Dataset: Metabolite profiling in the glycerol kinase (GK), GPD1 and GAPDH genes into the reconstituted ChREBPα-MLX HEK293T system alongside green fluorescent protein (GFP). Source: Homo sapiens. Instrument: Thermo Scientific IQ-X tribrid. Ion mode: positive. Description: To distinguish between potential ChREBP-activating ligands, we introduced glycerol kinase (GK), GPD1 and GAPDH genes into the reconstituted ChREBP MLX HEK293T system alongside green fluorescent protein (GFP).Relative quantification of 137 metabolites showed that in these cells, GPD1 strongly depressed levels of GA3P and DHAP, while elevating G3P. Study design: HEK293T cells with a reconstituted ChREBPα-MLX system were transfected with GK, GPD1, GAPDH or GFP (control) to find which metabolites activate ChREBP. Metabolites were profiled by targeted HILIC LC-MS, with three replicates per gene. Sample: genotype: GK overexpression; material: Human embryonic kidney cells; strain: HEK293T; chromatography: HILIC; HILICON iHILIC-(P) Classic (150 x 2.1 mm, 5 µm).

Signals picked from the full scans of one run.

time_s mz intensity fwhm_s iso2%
249 240.084 3.6e4 12 -
249 432.184 3.3e4 13 -
249 258.145 3.3e4 19 -
249 99.092 3.0e4 9 -
251 737.286 5.8e5 9 17
251 715.304 4.6e5 10 15
251 753.260 4.2e5 9 22
251 953.403 1.3e5 7 26
251 409.212 1.1e5 13 -
251 404.172 1.0e5 9 -
251 332.146 8.9e4 18 -
251 297.160 8.4e4 12 -
251 475.190 5.0e4 7 -
251 119.300 4.2e4 9 -
251 257.150 4.1e4 21 -
251 291.049 3.8e4 15 -
251 119.303 3.4e4 9 -
252 450.195 2.9e5 16 -
252 192.069 2.6e5 9 -
252 162.113 1.8e5 9 -
252 226.180 1.3e5 40 -
252 227.114 1.1e5 10 -
252 260.186 1.0e5 38 -
252 314.171 4.9e4 16 -
252 167.070 4.8e4 9 -
252 318.167 4.4e4 15 -
252 161.092 4.4e4 10 -
252 191.111 3.9e4 18 -
252 491.192 3.6e4 10 -
252 335.160 3.4e4 10 -
252 155.118 3.2e4 10 -
254 275.106 4.3e5 9 -
254 266.056 3.3e5 10 -
254 120.066 2.6e5 27 -
254 250.051 2.4e5 22 -
254 532.254 1.6e5 24 -
254 131.118 1.3e5 12 -
254 132.066 1.2e5 10 -
254 276.102 6.8e4 7 -
254 179.049 5.9e4 24 -
